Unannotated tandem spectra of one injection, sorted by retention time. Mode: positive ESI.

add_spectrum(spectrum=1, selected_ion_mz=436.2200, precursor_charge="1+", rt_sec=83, ions={110.0712: 1, 129.1024: 1, 138.0525: 4, 144.0810: 1, 151.0487: 1, 169.0575: 1, 211.1053: 13, 226.0807: 1, 234.1234: 1, 266.1127: 1, 290.1479: 3, 308.1579: 22, 323.1322: 5, 336.9882: 1, 365.1796: 1, 391.1955: 23, 419.1898: 9, 436.2167: 100})

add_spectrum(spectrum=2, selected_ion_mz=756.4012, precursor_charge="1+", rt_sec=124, ions={86.0968: 2, 104.0529: 14, 126.0553: 2, 201.1054: 7, 229.1006: 6, 229.1550: 54, 263.1390: 23, 360.1941: 100})

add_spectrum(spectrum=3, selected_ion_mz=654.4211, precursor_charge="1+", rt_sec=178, ions={115.0872: 2, 183.1493: 43, 211.1431: 3, 213.1292: 2, 236.1397: 3, 266.1134: 49, 327.1988: 2, 351.2031: 100, 354.2461: 2, 379.1975: 52, 450.2728: 26, 478.2665: 48, 478.3303: 4})

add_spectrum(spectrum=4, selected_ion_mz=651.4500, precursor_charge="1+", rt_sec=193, ions={86.0965: 37, 87.1123: 3, 92.0999: 3, 183.1494: 100, 211.1440: 78, 231.1706: 17, 306.2178: 6, 324.2286: 11, 328.2232: 68, 441.3062: 5, 466.3694: 4, 539.4285: 4, 620.0298: 4, 651.4451: 30})

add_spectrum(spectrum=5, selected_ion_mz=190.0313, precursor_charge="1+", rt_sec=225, ions={94.1256: 4, 98.8834: 5, 120.0445: 28, 166.9878: 6, 190.0321: 100})

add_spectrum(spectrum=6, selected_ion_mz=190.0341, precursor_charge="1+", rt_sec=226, ions={120.0444: 21, 146.9394: 2, 163.0214: 5, 190.0323: 100})

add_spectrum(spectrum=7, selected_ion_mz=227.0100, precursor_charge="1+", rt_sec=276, ions={156.0682: 58, 164.0262: 9, 191.0371: 100, 192.0448: 37, 227.0139: 47})

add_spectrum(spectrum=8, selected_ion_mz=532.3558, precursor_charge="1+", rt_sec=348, ions={263.0458: 11, 292.9539: 5, 319.1113: 37, 375.1722: 100, 431.2343: 47, 487.2961: 28, 496.6542: 5, 516.2583: 5, 532.3597: 32})

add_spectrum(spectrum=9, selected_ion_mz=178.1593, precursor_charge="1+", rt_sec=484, ions={88.0218: 1, 89.9640: 2, 90.9477: 1, 113.9636: 1, 115.9795: 3, 119.0491: 2, 121.0885: 1, 131.9744: 10, 133.9900: 1, 147.9692: 1, 149.1203: 1, 149.9851: 5, 150.9566: 1, 159.9690: 3, 166.9870: 1, 172.9527: 2, 178.1591: 100})

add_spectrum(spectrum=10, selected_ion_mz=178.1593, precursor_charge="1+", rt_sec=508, ions={88.0215: 3, 89.9636: 1, 90.9473: 2, 101.9635: 1, 113.9638: 9, 115.9800: 2, 119.0492: 3, 131.9743: 15, 135.1048: 1, 136.9527: 1, 141.9586: 2, 149.9848: 7, 150.8868: 1, 151.1639: 1, 159.9694: 2, 178.1591: 100})

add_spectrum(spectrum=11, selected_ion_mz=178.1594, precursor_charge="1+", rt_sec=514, ions={88.0216: 6, 90.9476: 2, 91.0543: 2, 113.9639: 6, 119.0493: 12, 131.9741: 12, 149.9851: 5, 172.9524: 2, 178.1591: 100})

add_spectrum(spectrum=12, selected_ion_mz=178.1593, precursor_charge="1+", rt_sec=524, ions={79.0225: 1, 82.8964: 1, 88.0216: 5, 90.9481: 1, 91.0543: 8, 113.9638: 2, 119.0492: 20, 131.9742: 8, 149.9852: 5, 172.9532: 2, 178.1591: 100})

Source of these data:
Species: Pseudomonas chlororaphis
Mass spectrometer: Q Exactive
Preparation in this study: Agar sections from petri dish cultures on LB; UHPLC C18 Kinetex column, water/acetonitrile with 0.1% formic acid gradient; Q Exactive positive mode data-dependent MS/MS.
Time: 48 h
Medium: LB agar
Genotype: wild type
Project: Pseud Bac timecourse 2
